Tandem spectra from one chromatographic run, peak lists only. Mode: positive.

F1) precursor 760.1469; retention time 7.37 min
strong (>30%): 184.0739
medium (5-30%): 185.0764
weak (<5%): 758.1616

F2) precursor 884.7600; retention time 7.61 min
strong (>30%): 884.7579
medium (5-30%): 86.0974
weak (<5%): 184.0714 198.0882 506.3587 701.5577 795.6264 810.5991 813.6517 813.6782 824.5575 824.6091 825.1094 825.5479 826.6251 826.6762 854.6112

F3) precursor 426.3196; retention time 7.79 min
strong (>30%): 426.3194
medium (5-30%): 162.9451 222.0201 264.2671 417.3152 417.8131
weak (<5%): 86.0984 118.9206 136.9299 180.9570 184.0730 198.9659 240.0319 265.2764 294.1893 396.7874 404.3188 422.3296

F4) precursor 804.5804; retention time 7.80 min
strong (>30%): 184.0728 804.5922
medium (5-30%): 385.2747 420.3221 745.4761
weak (<5%): 124.9986 185.0779 186.0757 508.2952 586.5914 621.4821 663.5638 761.5377 787.6717

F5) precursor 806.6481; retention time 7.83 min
strong (>30%): 806.6408
medium (5-30%): 184.0715 361.2736 446.3391 604.5987 665.5857
weak (<5%): 364.3557 387.2900 475.3044 504.8387 586.5912 605.6103 623.4957 747.4919 766.5370 777.1132 777.6034 804.0256

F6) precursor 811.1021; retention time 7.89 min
strong (>30%): 184.0725 627.5885 628.5914 751.5802 752.5833 793.6738
medium (5-30%): 185.0756 264.2678 265.2716 613.6115 626.5850 630.6185 631.6207 752.5309 792.6714
weak (<5%): 628.5370 649.6321 750.5775

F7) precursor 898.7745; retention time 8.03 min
strong (>30%): 898.7722
medium (5-30%): 86.0963 839.5891
weak (<5%): 184.0725 198.0877 693.6191 715.5907 715.6121 813.6271 827.6983 895.9169

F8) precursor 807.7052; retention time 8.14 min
strong (>30%): 624.6260 748.6203
medium (5-30%): 184.0736 618.6193 624.5687 748.4938 748.5611
weak (<5%): 594.6129 600.6102 602.5161 624.5121 805.0931

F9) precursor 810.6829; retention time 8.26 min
strong (>30%): 184.0725 627.5881 630.6183 751.5245 751.5795
medium (5-30%): 146.9810 264.2686 605.5499 618.6174 626.5856 627.5333 632.6329 648.6280 669.6185 750.5782
weak (<5%): 807.9814

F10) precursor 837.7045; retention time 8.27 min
strong (>30%): 654.6157 778.6086
weak (<5%): 834.9775

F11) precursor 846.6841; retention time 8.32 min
strong (>30%): 184.0714 663.5682 787.5599 787.5806 788.6139
medium (5-30%): 86.0959 162.9581 185.0739 186.0765 198.0859 641.5885 663.5382 744.6156 788.6622 817.1299 838.6781

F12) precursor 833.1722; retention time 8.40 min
strong (>30%): 833.1722
medium (5-30%): 184.0726 638.6412 650.5192 650.5883 762.6151 762.6350 774.5121 774.5706 790.5873
weak (<5%): 517.3665 614.6185 630.6091 632.6376 773.5060 804.1388 821.6978 825.6500

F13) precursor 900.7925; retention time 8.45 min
strong (>30%): 841.6079 900.7872
medium (5-30%): 86.0967 695.6332 717.6151 829.7133
weak (<5%): 184.0720 198.0878 897.7836

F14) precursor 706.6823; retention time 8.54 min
strong (>30%): 706.6828
medium (5-30%): 59.0624 630.6154
weak (<5%): 184.0735 185.0743 262.2547 264.2672 359.2911 407.3026 526.8980 607.6165 629.5370 647.5507 671.5529 688.6631 689.5699 689.6420 704.3733

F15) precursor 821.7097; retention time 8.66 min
strong (>30%): 821.7067
medium (5-30%): 638.5821 638.6401 762.5776 762.6350
weak (<5%): 184.0710 597.5092 637.6409 761.5627 762.4482 762.5411 804.6747 806.5666 808.5759

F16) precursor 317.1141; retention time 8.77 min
strong (>30%): 256.9645 317.1150
medium (5-30%): 98.9731 214.9512 274.9753
weak (<5%): 88.1114 128.9553 196.9150 300.2791

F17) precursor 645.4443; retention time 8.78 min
strong (>30%): 645.4425
medium (5-30%): 262.2531 263.2546 280.2614 627.6263 643.5422
weak (<5%): 250.2539 251.2574 264.2677 265.2719 276.2693 277.2708 281.2665 290.2816 345.1577 603.9554 613.5891 615.6284

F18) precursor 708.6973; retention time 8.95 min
strong (>30%): 708.6985
medium (5-30%): 59.0621 411.3461
weak (<5%): 88.1120 264.2658 409.3317 435.3479 437.3626 551.3308 575.5043 603.5404 614.6273 632.6331 650.6428 663.4545 673.5979 691.5854 706.4473

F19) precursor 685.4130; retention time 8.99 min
strong (>30%): 299.1964 317.2086 430.0933 683.2044
medium (5-30%): 667.3961 683.4149

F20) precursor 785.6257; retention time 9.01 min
strong (>30%): 184.0727
medium (5-30%): 185.0754 726.5143
weak (<5%): 602.5231 767.6469 783.0778

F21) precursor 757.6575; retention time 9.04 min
strong (>30%): 757.6516
medium (5-30%): 59.0630 184.0724 675.6439
weak (<5%): 146.9838 185.0743 341.0263 574.4916 613.8969 698.5179 739.5767

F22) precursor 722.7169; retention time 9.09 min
strong (>30%): 722.7131
medium (5-30%): 59.0623 369.3514 397.2758 398.2780 705.4914 720.2567
weak (<5%): 184.0703 423.3428 425.3661 451.2177 452.2224 581.5370 607.5674 646.6478 674.6422 687.6620 704.6886

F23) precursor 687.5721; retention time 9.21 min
strong (>30%): 687.5690
medium (5-30%): 319.2229 680.6216
weak (<5%): 627.5715 669.6711

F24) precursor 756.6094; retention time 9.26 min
strong (>30%): 696.5873 756.6085
medium (5-30%): 337.2410 355.2522
weak (<5%): 184.0718 397.2930 416.3087 714.5967

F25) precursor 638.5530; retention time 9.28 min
strong (>30%): 268.2979 269.3010 620.6599 621.3118
medium (5-30%): 270.3063 283.2618 286.3106 296.3353 311.2937 368.3885 369.3929 453.1382 509.1893 565.2421 603.5790 618.6589 621.6081 638.5507

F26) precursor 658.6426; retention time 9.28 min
strong (>30%): 640.6320 658.6492
medium (5-30%): 360.3530

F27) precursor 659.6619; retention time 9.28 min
strong (>30%): 641.6341 659.6531
medium (5-30%): 360.3546 361.3536
weak (<5%): 291.1962

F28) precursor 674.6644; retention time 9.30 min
strong (>30%): 639.6230 674.6633
medium (5-30%): 359.3465 640.6292
weak (<5%): 657.6379 664.6495

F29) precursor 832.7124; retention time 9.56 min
strong (>30%): 832.7144
medium (5-30%): 184.0724 649.5168 773.5064
weak (<5%): 146.9830 489.2369 603.5391 627.5367 773.4314 814.7629 815.6678

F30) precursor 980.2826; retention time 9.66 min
strong (>30%): 980.2807
medium (5-30%): 281.0517 355.0699 429.0890 503.1075 795.6432 922.7121
weak (<5%): 221.0815 299.0624 341.0175 369.1186 415.0342 822.6733 860.5455 895.6708 898.6812 920.5722 920.6752

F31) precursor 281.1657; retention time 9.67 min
strong (>30%): 149.0222 150.0256 151.0276
medium (5-30%): 121.0288 207.0914 281.1649
weak (<5%): 122.0301 123.0314 160.9900 161.0286 206.0870

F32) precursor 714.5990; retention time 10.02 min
strong (>30%): 369.3513 714.5990
medium (5-30%): 367.3325 385.3480
weak (<5%): 147.1154 159.1168 161.1308 177.1617 243.2086 259.2444 313.2864 497.4391

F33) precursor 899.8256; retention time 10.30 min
strong (>30%): 576.5070 578.5222 599.5037 600.5073 601.5192 602.5224 603.5347 604.5381 626.5229 882.7637
medium (5-30%): 261.2211 339.2896 575.5036 577.5189 598.4908 625.5184 628.5375 864.7530

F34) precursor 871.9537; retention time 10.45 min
strong (>30%): 575.5037 589.5149 599.5037 601.5172 853.7675
medium (5-30%): 527.4803 545.4951 573.4844 588.5017 591.5333 598.4896 602.5230 603.5306 784.5853 854.7536 855.7578 857.7463 857.7728

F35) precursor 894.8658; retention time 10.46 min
strong (>30%): 894.8604
medium (5-30%): 264.2679 612.6046 614.6225
weak (<5%): 262.2520 392.3871 590.5221 612.5036 614.5243 624.5023 891.8799

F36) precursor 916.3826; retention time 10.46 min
strong (>30%): 611.8796 612.8865 613.8917
medium (5-30%): 610.8719
weak (<5%): 614.8945

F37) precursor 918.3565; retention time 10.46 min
strong (>30%): 613.8918 918.3533
medium (5-30%): 612.8848 614.8959

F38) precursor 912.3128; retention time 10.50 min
strong (>30%): 591.5345 613.5187 894.8659 905.7567 912.3160
medium (5-30%): 287.2364 589.5193 599.5032 601.5184 603.5314 607.8544 608.8616 609.8676 610.8734 615.5338 625.5175 627.5309 895.7758

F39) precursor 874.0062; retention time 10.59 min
strong (>30%): 575.5036 577.5178 601.5197 855.7403
medium (5-30%): 264.2685 265.2712 266.2763 551.5043 573.4884 574.4904 576.5087 599.4956 600.5142 603.5333 616.6317 617.6337 856.7506 857.7561

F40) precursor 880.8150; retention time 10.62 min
strong (>30%): 880.8124
medium (5-30%): 578.5202 579.5234 580.5280 581.5306 605.5390 606.5418 607.5452
weak (<5%): 184.0714 550.4837 551.4991 577.5110 582.5430 583.5431 603.5324 604.5370 635.5895 863.7883

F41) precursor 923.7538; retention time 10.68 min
strong (>30%): 923.7479
medium (5-30%): 907.7752
weak (<5%): 603.5353 623.4998 625.5170 643.6569 920.7740 920.8585

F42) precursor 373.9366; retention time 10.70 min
strong (>30%): 135.1128 151.1389 163.0764 218.1944 255.2357
medium (5-30%): 88.1175 106.0703 126.1330 134.1090 149.1252

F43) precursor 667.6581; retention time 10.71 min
strong (>30%): 369.3510 370.3547
weak (<5%): 135.1158 147.1159 161.1316 175.1471 243.2100

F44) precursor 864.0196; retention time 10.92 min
strong (>30%): 563.5378 564.5408 589.5532 590.5562
medium (5-30%): 369.3522 577.5157 578.5216 604.5359 846.7956
weak (<5%): 565.5366 592.5706 603.5311

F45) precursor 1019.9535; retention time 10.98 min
strong (>30%): 369.3512 1019.9505
weak (<5%): 161.1341 233.2239 649.5965 651.6100 731.6638 737.6974 841.7496 961.8284

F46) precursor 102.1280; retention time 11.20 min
strong (>30%): 58.0673 60.0472 60.0840 102.1293
medium (5-30%): 72.0826 74.0982
weak (<5%): 57.0725

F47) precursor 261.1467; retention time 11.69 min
strong (>30%): 98.9756 140.0017
medium (5-30%): 99.9788 140.9600 141.0047 141.0385 158.9966 159.0321 159.9962 160.0356 178.0434 200.0628 200.9252 201.0043 201.0240 201.0609 242.9770 243.2101

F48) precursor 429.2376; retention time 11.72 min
strong (>30%): 371.1627 429.2392
medium (5-30%): 88.1135 165.0894 310.2820 347.0035 371.2390
weak (<5%): 105.0285 327.0721 344.2250

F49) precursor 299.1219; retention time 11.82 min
strong (>30%): 130.9379 187.0003 243.0631
medium (5-30%): 80.9482 96.9510 135.0000 153.0126 210.9338 217.0067 217.0852 217.1169 238.9318 239.0281 240.9178 257.0297
weak (<5%): 59.0617 81.0689 115.0530

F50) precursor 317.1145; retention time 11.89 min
strong (>30%): 317.1141
medium (5-30%): 256.9637
weak (<5%): 80.9479 88.1124 98.9753 102.1288 196.9157 196.9473 197.0474 256.8828 256.9316 257.0019 257.2459 258.9879 274.9729 299.1618 299.1929 300.2655

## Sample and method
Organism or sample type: Homo sapiens
Study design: Serum lipidomics of patients with secondary progressive multiple sclerosis (SPMS) compared with benign multiple sclerosis (BMS). The aim is to find lipid biomarkers that distinguish SPMS from BMS. Pooled plasma, lipid standards and experiment pool runs serve as controls.
Preparation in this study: Serum lipid extraction.
Sample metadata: clinical group: secondary progressive multiple sclerosis; material: serum; method: LC-QTOF positive mode
Study: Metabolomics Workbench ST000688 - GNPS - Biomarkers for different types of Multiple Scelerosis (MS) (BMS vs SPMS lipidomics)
